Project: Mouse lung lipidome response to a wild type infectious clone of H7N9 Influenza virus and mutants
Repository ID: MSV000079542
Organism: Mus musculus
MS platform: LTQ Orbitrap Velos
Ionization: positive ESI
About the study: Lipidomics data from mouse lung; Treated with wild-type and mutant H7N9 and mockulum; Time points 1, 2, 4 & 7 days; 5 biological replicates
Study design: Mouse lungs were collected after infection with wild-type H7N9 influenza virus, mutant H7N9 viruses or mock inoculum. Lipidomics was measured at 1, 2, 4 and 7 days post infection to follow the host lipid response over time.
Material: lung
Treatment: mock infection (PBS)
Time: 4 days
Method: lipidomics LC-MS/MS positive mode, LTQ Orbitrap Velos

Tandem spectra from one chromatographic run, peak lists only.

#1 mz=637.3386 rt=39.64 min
strong (>30%): 431.1730 637.3401
medium (5-30%): 281.1290 311.1395 337.1918 367.2021 375.1109 525.1761 581.2390
weak (<5%): 147.1164 161.0359 173.0355 225.0667 229.0980 243.0169 255.0769 293.1293 297.1239 315.1346 319.0489 337.0233 353.1861 355.2008 385.2123 393.0851 417.1584 469.1155 605.3125

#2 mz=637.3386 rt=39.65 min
strong (>30%): 375.1267 431.1781 581.2891
medium (5-30%): 285.1175 297.1002 353.1897 367.2050 432.1780
weak (<5%): 173.0125 215.1289 225.1371 229.0489 241.0571 267.0948 279.0654 281.0854 311.1617 315.1756 319.1331 337.2147 376.1758 385.2227 417.2181 525.3134 582.5236 605.3008 619.5113

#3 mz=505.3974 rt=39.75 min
strong (>30%): 283.0338 460.4284 487.4420 488.3887
medium (5-30%): 174.1527 221.1119 223.2067 237.7533 281.1222 282.0218 283.8147 301.0100 308.1832 313.2783 342.2783 347.1081 347.9999 359.9903 368.2623 401.1020 402.0248 417.2353 418.1161 442.3949 445.6990 449.2796 489.2139 496.9623

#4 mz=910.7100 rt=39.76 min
strong (>30%): 650.6141 791.5087 792.4075 823.6536 892.4386
medium (5-30%): 282.9472 357.1818 359.1366 416.8192 576.5956 594.5963 605.6221 629.4655 651.7542 654.1954 665.5957 703.4987 725.6235 726.5956 824.6580 825.4684 839.4261 847.6321 850.4697 852.7025 867.3225 874.5558 875.7395

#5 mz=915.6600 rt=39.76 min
strong (>30%): 469.3271
medium (5-30%): 908.1585
weak (<5%): 121.1028 167.1982 259.2011 356.1252 592.1439 706.4669 863.6280

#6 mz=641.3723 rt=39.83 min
strong (>30%): 194.9916 625.4391
medium (5-30%): 196.0080 221.9923 283.2761 323.2849 355.2413 362.2753 371.2301 372.4089 375.2685 431.4717 445.3192 451.3162 465.3503 469.3199 512.4828 538.7965 555.3640 569.3420 579.3483 582.3861 584.5602 593.2051 597.5144 607.4794 623.7179 624.4650

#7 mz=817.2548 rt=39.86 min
strong (>30%): 183.9513 599.4889 600.5740 631.5396 632.5868
medium (5-30%): 185.0150 198.9825 219.1473 325.7744 462.6653 513.4989 514.4901 520.3835 529.2056 535.4814 562.3274 601.4598 645.4965 688.6663 697.6678 706.3688 718.7378 730.5834 756.6199 757.4476 772.5614 798.5105 799.5765

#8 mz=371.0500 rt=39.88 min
strong (>30%): 195.0351
medium (5-30%): 116.9677 268.9489 310.9957 329.0063 371.0533
weak (<5%): 118.9833 159.0143 161.0298 192.8966 252.9536 285.0085 295.0009 353.0424 355.0684

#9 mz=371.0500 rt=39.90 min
strong (>30%): 329.0201 355.0333
medium (5-30%): 128.9807 194.9737 241.1739 259.1148 353.1603
weak (<5%): 147.0350 203.1490 268.9827 282.0910 283.1021 294.9492 310.9056 313.0409 326.1918 328.3647 329.9131 355.8354

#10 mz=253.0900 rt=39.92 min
strong (>30%): 195.0013 210.9286 235.1332
medium (5-30%): 175.1238 177.1093 183.0373 192.9607 197.1402 207.2061 217.1987
weak (<5%): 115.0984 121.1533 123.0882 125.1661 132.9785 135.0844 137.1188 151.1062 153.1484 159.1232 164.9779 168.8545 171.1123 179.1222 181.1814 191.1152 209.1157 236.1704

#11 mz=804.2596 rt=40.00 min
strong (>30%): 280.9445 355.0335 371.0319 429.0249 445.0963 503.0707 619.6093 741.1106
medium (5-30%): 183.9921 206.9298 223.0015 267.0057 296.9852 341.0032 389.0681 519.1340 605.5873 663.5654 724.9283 745.6033 785.5308 786.6549
weak (<5%): 415.0315 587.6012 593.1591 618.6057 621.1560 739.4003

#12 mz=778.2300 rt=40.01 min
strong (>30%): 184.0667 743.1399
medium (5-30%): 281.0819 282.1432 283.1497 297.1620 355.0752 361.3103 371.1417 372.0607 373.1125 418.2961 428.9631 430.9297 445.2032 446.1863 447.2056 503.1929 504.2621 505.1388 521.2705 741.9995 760.5315
weak (<5%): 340.9868 356.1464 391.1862 593.5651 715.6409

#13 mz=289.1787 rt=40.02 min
strong (>30%): 106.1381 271.2566
medium (5-30%): 107.1264 119.1173 171.0601 173.0156 177.2112 183.1614 189.1136 205.0962 207.1487 227.2798 228.1838 229.1490 230.1033 233.1730 243.2087 244.2022 245.3011 246.1583 247.0731 253.2605 257.1869 261.1628 272.2390
weak (<5%): 195.0121 199.1962 274.1573

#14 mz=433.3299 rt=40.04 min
strong (>30%): 127.0294 141.0732 275.1016 289.0689 320.9149
medium (5-30%): 85.1119 99.1067 148.9762 293.2188 307.2099 322.9937 415.2050 416.3412
weak (<5%): 141.9377 167.0603 209.0154 210.9330 268.9022 274.0872 275.7038 313.3456 319.0464 321.8839 323.8504 335.2080 345.0397 373.1797 388.3048

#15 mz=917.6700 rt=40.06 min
strong (>30%): 469.3384 470.3523 471.3363
medium (5-30%): 899.6283
weak (<5%): 286.9684 472.1338 615.6898 629.6008 634.3722 635.5157 657.5986 673.6342 732.7540 772.5940 787.5095 829.7616 830.6360 831.7050 843.7109 857.6431 869.6350 881.5786

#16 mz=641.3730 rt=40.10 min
strong (>30%): 194.9543
medium (5-30%): 456.4353 578.5552 583.4737 596.6876 623.5719 624.4373
weak (<5%): 213.1097 277.1967 337.1309 339.2070 351.2883 355.2096 369.2028 396.3483 468.2982 511.4901 516.7266 541.4716 543.4410 547.6548 565.4882 567.2999 577.6658 581.4395 605.4442 606.7880 622.6074

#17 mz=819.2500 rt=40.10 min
strong (>30%): 184.0725 195.0021 198.9735 481.2303 602.5162
medium (5-30%): 95.0854 104.0530 152.9877 174.9496 199.9772 266.8181 269.8543 302.1777 311.3376 312.2708 317.1725 322.0457 388.3883 463.2192 562.2565 575.5026 601.5182 622.3541 647.5056 723.5045 735.8588 743.5859 789.7256

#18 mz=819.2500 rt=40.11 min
strong (>30%): 575.5519 601.5785 602.5790 634.5999
medium (5-30%): 198.9462 463.2194 633.6772 647.5659 689.4816 759.7206 773.5881 774.7751 800.5630 801.6824
weak (<5%): 184.0874 471.3943 481.3190 535.3268 536.2609 562.4061 576.5474 625.5724 635.4509 646.6102 690.4943 731.5449 783.4008 802.5889

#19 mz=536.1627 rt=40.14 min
strong (>30%): 149.0442 281.0500 299.0606 415.0351
medium (5-30%): 167.0546 221.0834 223.0626 225.0419 239.0940 326.9647 341.0167 344.9749 359.0272
weak (<5%): 147.0650 283.0304 355.0677 399.0013 503.1006

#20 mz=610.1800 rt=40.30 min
strong (>30%): 285.0085 355.0684
medium (5-30%): 149.0442 221.0833 239.0937 281.0500 299.0605 400.9836 415.0352 418.9942
weak (<5%): 167.0549 184.0720 225.0418 266.9971 268.9766 283.2615 344.9751 373.0787 425.3245 489.0548

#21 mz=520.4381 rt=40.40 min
strong (>30%): 475.2745 502.4717 503.3864 504.1652
medium (5-30%): 148.9527 155.0709 169.1586 182.1043 183.9857 191.0681 281.9190 321.0905 341.3744 347.0952 390.1960 403.2488 419.3575 446.2072 447.3802 457.3286 458.7268 460.3048 461.5015 462.4353 469.2758 476.2535 485.3248 501.4383

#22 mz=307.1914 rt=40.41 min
strong (>30%): 149.0227
medium (5-30%): 109.1009
weak (<5%): 95.0849 97.1001 106.0364 107.0859 113.0597 123.0791 149.1322 174.1965 214.1298 226.9275 231.1897 251.0475 272.8044 289.1558

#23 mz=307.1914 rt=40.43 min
strong (>30%): 148.9727 289.1658
medium (5-30%): 99.0923 141.0651 167.0061
weak (<5%): 109.1307 151.1024 175.1284 179.1114 191.1329 211.2112 247.1711 248.9830 251.1693 265.1693 271.1894 288.3028 290.1501

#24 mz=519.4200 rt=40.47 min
strong (>30%): 474.4411 501.3874 502.5852 503.2945
medium (5-30%): 151.1519 195.0246 253.0968 281.1256 314.1318 327.2108 329.1746 363.1071 403.1625 415.0455 416.1460 425.2462 429.1310 443.3521 456.5021 458.4137 459.3122 461.2479 462.4656 473.4040 484.3878 489.4049 500.3758
weak (<5%): 177.1240

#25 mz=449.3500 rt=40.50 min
strong (>30%): 141.0156 142.0511 289.0126 290.0894 291.1129
medium (5-30%): 99.0713 100.1284 143.0540 148.9142 150.0122 308.1163 309.1267 431.3726
weak (<5%): 150.9956 242.9944 285.0619 307.2457 313.2971 389.3545 391.4072 393.0885 404.2985 413.4144 430.4563 432.2770 433.1326

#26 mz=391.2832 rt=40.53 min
strong (>30%): 113.0910 148.9506 279.0986
medium (5-30%): 166.9450 261.1559
weak (<5%): 233.1198 279.9792 289.2348 331.2343 333.3018 373.2896 374.2415

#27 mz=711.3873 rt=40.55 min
strong (>30%): 653.3436 666.5419
medium (5-30%): 613.6240 648.4867 665.4531 693.6508 694.4363
weak (<5%): 353.2369 369.1900 423.2700 425.3721 447.2440 469.4411 483.4283 550.6447 551.5121 565.5272 587.7229 597.3744 609.5057 610.4457 620.5864 622.4449 625.7603 649.4470 651.4049 667.3508 675.5001

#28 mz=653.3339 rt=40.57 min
strong (>30%): 447.1837
medium (5-30%): 353.1940 369.1739 391.0757 597.3092
weak (<5%): 323.2230 383.1909 391.7501 401.2835 417.2638 448.2707 468.3559 541.3378 623.2875 635.3895 636.4717

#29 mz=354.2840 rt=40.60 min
strong (>30%): 103.0811 175.0561 337.2420
medium (5-30%): 267.0167 336.3831
weak (<5%): 309.1128

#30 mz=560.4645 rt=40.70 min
strong (>30%): 461.3759 515.3434 542.5268 543.4608
medium (5-30%): 123.0399 137.0244 151.0996 237.1272 269.1714 291.0794 300.1326 323.2864 324.2744 337.3572 360.2577 361.3528 411.4324 420.0675 427.6734 439.4717 462.2873 479.4303 497.2947 500.2671 502.3137 503.2390 524.4557 525.3777
